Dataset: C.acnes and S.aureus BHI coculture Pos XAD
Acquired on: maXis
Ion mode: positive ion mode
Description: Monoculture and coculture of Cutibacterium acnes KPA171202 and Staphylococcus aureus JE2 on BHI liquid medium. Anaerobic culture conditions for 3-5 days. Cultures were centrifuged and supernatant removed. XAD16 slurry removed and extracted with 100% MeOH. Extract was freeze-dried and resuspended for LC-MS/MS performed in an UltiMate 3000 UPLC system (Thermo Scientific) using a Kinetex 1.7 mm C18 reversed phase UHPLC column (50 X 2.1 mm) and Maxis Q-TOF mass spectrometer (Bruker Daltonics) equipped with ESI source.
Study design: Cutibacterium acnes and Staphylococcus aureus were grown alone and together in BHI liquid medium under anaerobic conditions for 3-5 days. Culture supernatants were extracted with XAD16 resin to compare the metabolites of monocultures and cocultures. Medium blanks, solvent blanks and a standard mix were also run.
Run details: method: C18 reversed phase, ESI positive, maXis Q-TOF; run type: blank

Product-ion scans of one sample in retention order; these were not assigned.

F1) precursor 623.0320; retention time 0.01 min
mz,intensity
125.9909,4
287.9474,5
289.9415,6
290.9286,4
291.9385,5
311.9452,4
329.9558,4
331.9532,11
333.9491,4
351.9601,9
353.9563,4
373.9611,4
393.9697,24
395.9655,4
413.9757,16
415.9708,15
455.9863,19
457.9833,8
475.9937,25
477.9890,41
478.9873,5
540.0055,100
541.0065,14
558.0169,35
559.0197,5
623.0321,99

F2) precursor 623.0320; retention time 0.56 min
mz,intensity
204.9736,4
269.9384,4
287.9475,4
289.9421,8
290.9251,4
311.9467,4
329.9580,4
331.9528,10
333.9491,4
351.9583,9
352.9445,4
353.9555,5
373.9638,4
393.9692,24
395.9670,5
413.9752,15
415.9721,13
455.9871,21
457.9849,8
475.9929,24
477.9897,39
478.9869,5
540.0063,100
541.0093,13
558.0173,35
623.0330,96

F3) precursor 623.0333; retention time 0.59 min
mz,intensity
289.9432,5
291.9389,4
329.9585,5
331.9533,14
333.9464,4
351.9598,8
352.9446,4
353.9520,4
373.9628,5
393.9701,22
395.9680,5
413.9751,14
415.9703,15
455.9862,21
457.9846,7
475.9928,23
477.9897,34
478.9867,4
540.0063,100
541.0081,11
558.0171,33
559.0170,4
623.0331,94

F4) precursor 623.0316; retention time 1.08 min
mz,intensity
125.9938,5
269.9351,5
287.9473,4
289.9415,8
290.9251,5
291.9385,4
329.9564,5
331.9525,13
351.9597,9
353.9552,6
373.9619,5
391.9733,4
393.9700,27
395.9662,5
413.9763,16
415.9713,14
455.9870,23
457.9828,9
475.9926,26
477.9879,44
478.9853,6
540.0055,98
541.0081,9
558.0178,37
559.0173,4
623.0309,100

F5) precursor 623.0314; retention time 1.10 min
mz,intensity
269.9374,4
287.9490,5
289.9427,7
291.9370,5
329.9588,5
331.9532,12
351.9600,9
353.9528,5
373.9567,5
393.9695,22
413.9749,17
415.9711,16
455.9875,21
457.9825,7
475.9923,21
477.9881,37
478.9884,5
540.0056,100
541.0104,12
558.0162,36
559.0228,4
623.0317,99

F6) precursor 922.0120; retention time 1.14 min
mz,intensity
171.0571,4
632.0657,4
922.0117,100

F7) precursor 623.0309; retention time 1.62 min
mz,intensity
245.9349,3
269.9382,4
289.9416,7
290.9255,4
291.9390,4
331.9516,10
333.9492,4
349.9617,3
351.9576,10
353.9541,5
373.9627,5
391.9780,4
393.9703,24
395.9661,3
413.9753,14
415.9706,14
416.9585,3
455.9879,19
457.9836,8
475.9937,21
477.9891,39
478.9822,4
540.0052,100
541.0086,13
558.0171,33
559.0217,4
623.0325,95

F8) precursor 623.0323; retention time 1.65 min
mz,intensity
269.9337,4
287.9440,4
289.9423,6
291.9370,3
329.9574,4
331.9522,9
333.9444,4
351.9553,8
353.9519,4
373.9601,4
393.9686,21
395.9658,3
413.9757,15
415.9709,13
416.9580,4
455.9848,16
457.9810,6
475.9908,25
477.9874,38
478.9876,4
540.0039,100
541.0051,11
558.0154,36
559.0142,5
623.0306,91

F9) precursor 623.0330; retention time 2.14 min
mz,intensity
125.9907,4
269.9348,5
289.9425,10
291.9400,4
331.9532,13
333.9452,4
349.9597,4
351.9579,11
352.9460,4
353.9547,5
373.9644,4
391.9729,3
393.9685,23
395.9659,4
413.9767,17
415.9736,16
416.9650,3
455.9879,22
456.9858,3
457.9819,5
475.9938,21
477.9893,36
540.0056,100
541.0100,13
558.0179,33
623.0320,94

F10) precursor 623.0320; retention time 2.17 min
mz,intensity
269.9402,4
287.9480,5
289.9414,5
290.9290,5
291.9384,4
311.9476,4
331.9552,11
349.9630,4
351.9598,6
352.9452,4
373.9634,4
391.9740,3
393.9712,22
395.9654,4
413.9764,16
415.9719,16
455.9881,22
457.9830,9
475.9948,21
477.9894,38
478.9903,4
540.0057,100
541.0079,12
558.0162,35
559.0192,4
602.0239,3
623.0328,95

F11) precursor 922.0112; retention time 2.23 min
mz,intensity
233.1213,6
522.3979,4
789.9862,8
922.0045,100

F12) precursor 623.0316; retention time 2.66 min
mz,intensity
125.9912,4
289.9424,9
290.9285,4
291.9370,4
309.9529,4
311.9486,4
329.9568,4
331.9522,14
351.9576,8
352.9414,4
353.9536,8
373.9655,3
393.9687,23
395.9633,4
413.9765,14
415.9707,15
455.9862,21
457.9832,7
475.9933,22
477.9894,38
478.9833,4
540.0057,100
541.0119,11
558.0184,34
559.0121,5
623.0331,99

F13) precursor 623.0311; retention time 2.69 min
mz,intensity
125.9911,3
269.9398,4
287.9451,4
289.9437,6
290.9272,4
291.9371,5
331.9523,11
333.9505,5
351.9591,11
353.9520,6
373.9661,5
393.9693,22
413.9773,15
415.9713,15
455.9873,20
457.9858,9
475.9947,26
476.9992,3
477.9894,43
478.9857,5
494.0006,4
540.0051,100
541.0105,10
558.0173,37
559.0162,4
623.0320,93

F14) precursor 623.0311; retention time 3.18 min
mz,intensity
269.9333,3
274.9297,4
287.9465,6
289.9395,8
291.9381,4
311.9474,4
331.9524,10
333.9460,4
351.9617,8
352.9451,4
353.9546,6
371.9670,3
373.9636,3
393.9688,21
413.9747,15
415.9721,17
416.9602,3
455.9872,21
457.9837,7
475.9930,23
477.9869,41
478.9860,4
540.0058,100
541.0109,11
558.0176,32
559.0187,5
623.0317,87

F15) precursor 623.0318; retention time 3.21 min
mz,intensity
269.9345,5
287.9461,6
289.9431,8
290.9259,3
291.9380,5
311.9476,3
331.9529,11
333.9451,6
349.9650,4
351.9604,9
353.9513,5
373.9664,5
391.9751,4
393.9689,23
395.9720,5
413.9774,13
415.9726,16
455.9846,19
457.9830,7
475.9939,23
477.9878,42
478.9847,6
540.0048,100
541.0079,12
558.0153,30
559.0175,4
623.0317,89

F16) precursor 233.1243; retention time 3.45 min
mz,intensity
96.0920,6
97.9963,6
116.9102,5
117.9893,7
118.9664,6
130.9229,10
138.0185,6
146.9635,11
147.0804,8
150.9456,7
160.9336,6
166.9472,10
184.9332,9
184.9554,50
185.9565,16
186.9339,8
194.9432,11
202.9655,100
203.9342,10
203.9694,18
204.9465,14
211.1054,6
212.9529,24
213.9597,9
214.9456,10

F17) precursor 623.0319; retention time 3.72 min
mz,intensity
125.9918,5
269.9366,5
287.9470,3
289.9407,6
290.9281,6
329.9579,4
331.9532,11
333.9498,4
351.9581,8
353.9541,6
373.9649,3
393.9700,23
395.9650,6
413.9776,14
415.9726,15
455.9840,19
457.9843,5
475.9921,25
477.9888,38
478.9901,5
540.0053,100
541.0087,12
558.0161,35
559.0179,4
623.0308,96

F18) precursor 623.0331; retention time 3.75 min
mz,intensity
125.9918,4
204.9739,3
269.9375,4
274.9309,3
287.9450,5
289.9420,6
290.9255,5
311.9432,3
329.9628,4
331.9545,12
333.9514,4
351.9588,10
352.9435,5
353.9599,6
373.9598,4
393.9690,24
413.9776,13
415.9716,16
455.9878,19
457.9824,9
475.9937,24
477.9898,40
478.9822,4
540.0073,100
541.0062,10
558.0176,37
559.0161,4
623.0333,92

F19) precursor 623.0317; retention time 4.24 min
mz,intensity
125.9930,4
287.9473,4
289.9424,6
290.9293,5
311.9460,4
329.9574,4
331.9549,9
351.9597,9
353.9555,5
373.9625,4
391.9768,4
393.9696,23
395.9674,4
413.9784,13
415.9722,15
455.9904,19
457.9835,7
475.9955,23
477.9893,37
478.9826,4
540.0059,100
541.0090,13
558.0181,30
559.0186,3
623.0311,93

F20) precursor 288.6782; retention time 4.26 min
mz,intensity
95.0617,3
110.0715,82
111.0736,3
116.0709,43
138.0661,5
155.0947,4
178.1329,39
179.1361,4
181.1020,2
183.1523,6
206.1274,6
211.1486,2
223.1544,100
224.1548,12
234.1269,2
251.1498,55
252.1541,7

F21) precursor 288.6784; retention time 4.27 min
mz,intensity
110.0712,83
111.0745,5
116.0704,41
138.0637,5
178.1336,38
179.1328,5
181.1064,2
183.1487,4
193.1324,4
206.1278,6
211.1445,3
223.1550,100
224.1562,15
234.1240,3
251.1494,58
252.1525,9
253.1531,3

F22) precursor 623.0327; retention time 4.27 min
mz,intensity
287.9447,4
289.9440,4
290.9254,4
291.9382,4
331.9523,9
351.9596,5
353.9524,3
393.9705,22
413.9749,12
415.9737,9
455.9867,18
457.9821,4
475.9946,17
477.9890,38
478.9902,5
540.0062,92
541.0099,13
558.0155,29
623.0319,100

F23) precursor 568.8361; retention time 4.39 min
mz,intensity
102.0526,3
120.0815,2
129.1027,3
186.1223,4
198.1229,3
212.1026,3
213.0856,12
226.1195,12
227.1240,3
230.1131,100
231.1188,11
232.1213,2
243.1260,2
339.2023,10
451.2173,2
468.2403,13
469.2418,3
566.3688,2

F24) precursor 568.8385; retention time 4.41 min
mz,intensity
129.1034,3
133.0619,3
198.1239,5
213.0866,11
226.1186,17
228.1678,4
230.1129,100
231.1169,10
243.1390,3
329.1781,3
339.2020,8
340.2048,3
468.2451,18
469.2449,2
553.3363,2

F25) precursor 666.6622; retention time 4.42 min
mz,intensity
110.0673,7
167.1185,6
186.1191,13
197.1216,6
200.0139,7
200.1428,6
217.1308,6
225.1368,7
229.1086,6
229.1494,10
231.1240,6
233.1024,7
244.1258,41
247.1267,6
256.0523,6
278.1517,6
295.1755,8
316.1745,6
341.1790,34
342.1844,14
380.1203,6
440.2421,6
508.2570,6
555.2881,6
558.2894,6
578.1536,7
622.0302,100
623.0328,18

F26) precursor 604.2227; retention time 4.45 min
mz,intensity
102.0548,6
116.0667,7
148.0600,13
152.0587,6
154.0694,6
159.0865,6
183.0833,6
183.1529,7
184.0757,69
184.1033,6
185.0804,7
213.0834,8
217.1172,5
227.1161,7
229.0952,100
230.1024,21
231.1041,7
244.1305,5
245.1260,7
255.1068,12
257.1012,9
259.0915,11
294.1469,7
303.1342,6
314.1687,10
413.2345,6
457.1708,10
508.3175,6

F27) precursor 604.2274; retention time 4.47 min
mz,intensity
129.1017,7
169.0896,4
181.0550,4
183.0915,16
184.0736,44
185.0728,7
196.0736,4
199.0698,4
199.1071,6
213.1009,5
216.1285,4
220.0911,4
227.1057,5
229.0963,100
230.0988,19
231.1136,5
232.0954,4
246.0798,5
253.0807,4
258.1083,4
259.0926,10
282.1196,6
330.1547,4
335.1543,4
379.6866,4
393.0879,5
397.2068,4
494.1919,4

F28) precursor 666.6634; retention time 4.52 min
mz,intensity
101.0762,5
120.0798,7
128.0670,5
136.0786,6
147.0772,13
170.0626,5
187.1019,6
201.1308,5
211.1425,6
227.0999,6
229.0531,6
229.1549,7
244.1259,19
259.0904,7
296.1636,8
327.2180,5
341.1440,6
341.1818,31
342.1825,6
358.2170,8
367.2265,6
369.0667,5
374.1788,5
377.2332,5
439.2346,7
440.2435,6
622.0280,100
623.0470,6

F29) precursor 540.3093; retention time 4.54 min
mz,intensity
116.0714,7
126.0926,10
127.1670,6
155.1203,10
177.1040,6
183.1133,16
183.1483,14
184.1497,6
200.1393,49
201.1246,8
211.1412,7
215.1385,100
216.1423,19
228.1341,12
229.1498,7
230.1167,10
235.1174,9
244.1239,6
248.1070,6
310.2118,8
316.1823,8
365.2325,8
391.2391,6
395.2432,6
422.2354,9
519.3035,7
537.2950,11
538.3074,8

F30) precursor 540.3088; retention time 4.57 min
mz,intensity
120.0791,4
153.0558,4
155.1181,12
167.1154,4
168.1272,3
169.1313,5
171.1145,3
183.1121,11
183.1522,5
186.1176,5
195.1102,9
200.1393,60
201.1364,6
211.1432,4
215.1394,100
216.1441,10
228.1317,14
230.1129,5
280.1992,5
308.1960,11
316.1880,11
365.2284,6
391.2402,8
409.2406,10
423.2432,3
426.2717,7
519.2861,4
537.3054,9

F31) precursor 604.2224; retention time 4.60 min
mz,intensity
116.0691,3
129.1050,5
130.0552,4
146.0616,5
148.0618,9
167.0273,4
170.0586,3
173.1270,4
174.0685,3
183.0889,18
184.0739,52
185.0753,7
188.0729,9
199.0645,4
221.1327,4
226.1153,4
229.0446,6
229.0969,100
230.0951,13
237.0990,7
241.0957,5
255.1145,8
257.0959,12
259.0899,16
265.1036,4
300.1876,5
392.1160,4
457.1783,5

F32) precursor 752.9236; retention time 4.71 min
mz,intensity
173.1296,9
215.1392,100
216.1429,8
229.1516,8
230.1094,13
244.1266,7
274.0901,8
275.1024,6
316.1855,14
340.1602,34
357.1797,7
425.2481,15
453.2428,31
454.2310,13
455.2521,7
489.2238,7
522.2654,8
523.2861,6
541.2957,7
545.3009,7
594.3362,7
625.3657,10
635.3564,14
636.3459,12
638.3475,16
639.3461,11
653.3577,22
654.3652,10

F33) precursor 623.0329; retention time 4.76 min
mz,intensity
125.9912,5
269.9396,5
287.9481,4
289.9433,7
290.9281,5
291.9387,4
292.9218,4
309.9498,4
329.9552,4
331.9536,14
333.9506,4
351.9604,10
353.9564,5
373.9651,5
393.9693,25
395.9657,4
413.9753,16
415.9716,15
455.9864,19
457.9836,7
475.9940,24
477.9893,40
478.9887,4
540.0075,100
541.0095,13
558.0167,37
559.0215,5
623.0337,97

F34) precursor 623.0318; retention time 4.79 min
mz,intensity
125.9919,5
269.9374,4
287.9445,6
289.9375,6
291.9377,5
292.9209,4
311.9497,4
329.9569,4
331.9532,12
333.9505,4
351.9608,9
353.9566,5
373.9630,3
391.9772,4
393.9708,26
395.9646,5
413.9759,16
415.9734,16
455.9869,18
457.9867,6
475.9921,22
477.9884,47
478.9862,4
540.0048,100
541.0099,10
558.0160,37
559.0237,3
623.0317,92

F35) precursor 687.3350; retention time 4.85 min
mz,intensity
147.0788,2
167.0798,2
184.1091,3
189.0876,4
195.0766,4
203.1123,2
212.1029,18
213.1068,3
217.0833,14
218.0856,5
229.1541,100
230.1112,3
230.1580,6
231.1588,2
288.1172,9
309.1440,5
314.1431,3
343.1988,6
419.2020,3
423.2191,3
427.1932,3
440.2540,18
441.2518,3
516.2160,2
534.2206,9
535.2279,5
601.2730,3
647.3038,4

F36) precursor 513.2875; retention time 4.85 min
mz,intensity
120.0832,11
167.1184,3
171.1483,24
183.1490,3
195.1109,6
199.1439,4
209.0916,13
210.0909,3
217.1343,12
227.1034,8
233.1645,4
245.1133,100
246.1170,15
283.1288,6
342.1821,23
343.1802,7
355.1559,3
358.2118,5
359.1984,4
375.2316,3
427.2693,10
428.2754,6
455.2620,26
456.2703,7
457.2648,4
472.2912,10
486.2688,7
487.2656,3

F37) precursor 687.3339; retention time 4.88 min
mz,intensity
98.0845,6
147.0769,11
171.0755,8
186.0928,5
186.1231,6
187.1068,6
189.0892,7
191.0640,6
201.1215,5
212.1031,21
217.0812,14
223.1565,6
229.1551,100
230.1062,5
230.1602,9
244.1315,12
288.1159,10
309.1483,17
310.1504,6
343.2023,11
360.1953,7
417.1723,5
440.2525,23
472.1951,5
473.1791,6
534.2136,9
623.0422,6
647.3011,6

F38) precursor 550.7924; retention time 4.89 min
mz,intensity
136.0751,12
137.0762,5
155.0860,7
156.0911,4
183.1490,7
195.0846,3
195.1142,5
201.1271,3
212.0995,4
213.0869,10
217.1324,8
219.1081,3
229.1550,5
230.1121,100
231.1134,17
235.1425,10
240.1726,4
245.1285,10
263.1396,10
274.0920,3
337.2184,21
338.2200,4
343.1886,5
365.2160,13
366.2165,4
399.2014,4
512.2896,3
529.2745,4

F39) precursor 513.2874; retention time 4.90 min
mz,intensity
120.0793,12
126.0518,6
148.0592,4
171.1492,16
181.0943,4
195.1154,7
197.1307,4
199.1448,10
217.1328,19
227.1026,5
233.1631,4
242.1498,4
245.1136,100
246.1224,8
283.1302,5
306.1447,5
342.1795,32
355.1638,4
358.2151,11
359.2122,5
375.2420,4
425.2168,4
427.2701,18
455.2614,25
456.2698,12
472.2886,8
473.2863,5
486.2641,5

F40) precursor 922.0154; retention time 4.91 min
mz,intensity
127.0859,5
129.1057,8
147.1117,8
213.0898,6
214.1219,7
215.1392,7
217.1194,6
226.1173,7
229.1537,13
230.1128,13
231.1047,8
245.1192,9
274.0909,12
275.0952,6
308.1840,9
342.1916,6
355.1740,7
440.2601,8
514.3234,6
526.2664,6
669.5870,6
769.6643,6
790.0056,6
854.7977,5
875.3593,6
919.7662,6
920.3880,7
922.0127,100

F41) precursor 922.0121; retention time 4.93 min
mz,intensity
116.0721,10
161.0770,5
185.1006,7
186.0733,7
189.0902,5
197.1242,6
198.1124,5
209.0563,5
215.1386,10
217.1206,6
227.1156,5
229.1555,6
230.1108,7
242.1382,5
243.1317,6
244.1336,5
284.1234,5
292.0974,7
318.1193,5
324.1440,5
341.1792,5
435.1759,5
447.0274,5
569.2234,5
677.9761,5
719.8677,5
853.8592,5
922.0176,100

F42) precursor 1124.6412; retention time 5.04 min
mz,intensity
150.0529,5
204.0842,6
292.0974,8
342.1789,12
344.1849,13
455.2646,9
456.2672,5
472.2408,22
473.2496,6
486.2668,6
555.3248,9
583.3220,28
584.3215,12
626.4186,5
653.4021,5
654.4042,11
682.3902,9
781.3707,5
781.4590,60
782.4651,37
783.4771,7
809.4212,6
926.3903,7
926.5012,100
927.4129,6
927.5084,39
928.5020,19
1124.6432,53

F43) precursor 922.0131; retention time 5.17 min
mz,intensity
120.0784,4
183.1447,4
186.1198,7
187.1151,5
201.1200,5
204.0655,4
204.0828,4
212.0960,5
228.1421,4
229.1530,20
230.1110,19
244.1283,6
245.1091,16
263.1317,5
274.0908,23
292.1046,7
301.0684,25
303.0688,5
329.1809,6
341.1852,5
358.1948,4
441.2551,4
465.1943,4
519.1512,4
757.3831,4
792.7194,4
916.4772,4
922.0067,100

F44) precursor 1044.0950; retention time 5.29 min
mz,intensity
186.1160,8
204.0906,11
215.0547,9
228.1399,9
229.1596,7
230.1093,11
231.1186,11
244.1281,10
245.1115,100
246.1137,8
247.1091,7
274.0507,7
274.0958,36
292.0998,16
325.1843,14
326.2281,7
341.1889,7
344.1779,26
366.1389,12
428.2144,15
469.2303,7
583.3220,33
584.3275,16
633.3025,7
827.4361,35
828.4451,13
926.5124,8
1041.4873,8

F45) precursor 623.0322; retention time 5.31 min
mz,intensity
125.9912,4
204.9732,3
245.9340,4
287.9488,6
289.9425,7
290.9271,3
329.9595,4
331.9525,13
349.9657,4
351.9579,6
352.9471,3
353.9542,6
373.9646,5
393.9703,25
395.9631,5
411.9788,4
413.9773,15
415.9723,13
416.9578,5
455.9872,21
457.9789,6
475.9938,24
477.9877,39
478.9895,7
540.0057,100
541.0077,10
558.0165,32
623.0316,84

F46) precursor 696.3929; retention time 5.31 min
mz,intensity
120.0822,6
136.0758,5
141.0959,5
186.1214,6
189.0889,5
197.1291,7
199.1106,6
200.1383,42
201.1427,8
211.1416,9
213.1268,5
227.1003,5
228.1364,8
229.1480,7
244.1311,17
245.1130,100
246.1171,12
296.2006,5
342.1842,12
427.2708,6
440.2474,7
455.2642,10
472.2885,5
583.3186,19
584.3235,8
622.0168,12
638.3375,8
638.3573,10

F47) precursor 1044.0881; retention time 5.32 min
mz,intensity
200.1346,4
204.0845,8
217.1144,3
229.1549,4
230.1135,6
245.1128,100
246.1163,9
274.0943,14
275.1009,5
292.1043,4
341.1840,5
342.1817,5
344.1684,4
344.1946,4
355.1560,4
373.1682,10
374.1680,3
440.2483,4
583.3152,15
584.3335,8
827.4280,42
828.4291,18
829.4230,4
829.4576,4
865.4752,6
926.4857,6
927.4939,6
996.3621,4

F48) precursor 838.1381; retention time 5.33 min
mz,intensity
115.0528,8
120.0820,12
147.0809,8
203.1033,8
204.0882,10
211.1461,14
215.1395,21
226.1184,10
230.1095,20
231.1165,12
244.1276,17
245.1115,100
246.1171,27
314.1720,11
340.1678,9
358.2166,8
453.2443,12
472.2937,9
583.3184,25
621.3140,8
636.3551,11
639.3597,10
644.0133,43
648.2394,8
653.3612,30
654.3603,10
811.4008,9
827.4277,13

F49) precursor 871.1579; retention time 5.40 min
mz,intensity
136.0644,12
169.1333,8
186.0735,13
186.1225,11
199.1020,11
217.1214,11
227.1007,17
229.1456,10
230.1084,16
245.1223,17
261.1284,8
274.0889,12
292.0923,10
326.1913,9
340.1615,8
341.1798,14
344.1837,100
345.1844,26
453.2261,9
456.2608,9
583.3175,38
584.3232,16
635.3429,9
636.3260,9
638.3398,9
639.3375,10
653.3560,20
654.3671,8

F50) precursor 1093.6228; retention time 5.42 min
mz,intensity
173.1295,6
186.0706,5
204.0886,11
213.0874,5
227.1036,7
230.1165,12
244.1194,5
245.1141,6
247.1362,5
274.0958,14
344.1789,100
345.1836,16
404.1360,9
455.2383,6
472.2351,13
473.2430,5
555.2994,4
583.3232,15
657.2648,5
865.4688,5
926.5034,30
927.5167,13
928.5165,14
929.5024,4
1025.5562,7
1033.6119,5
1090.3823,5
1091.4050,6

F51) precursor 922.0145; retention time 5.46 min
mz,intensity
116.0715,8
126.0569,10
138.0554,8
147.0767,7
167.0366,7
168.0603,7
187.1078,16
201.1214,7
204.0858,24
229.0942,7
229.1531,26
230.1084,15
237.1233,8
244.1260,14
245.1077,20
263.1073,12
274.0894,25
275.0988,7
302.1142,7
323.1680,7
328.2122,7
341.1735,7
418.1572,7
428.2214,6
443.2970,6
498.1945,6
583.3165,6
922.0137,100
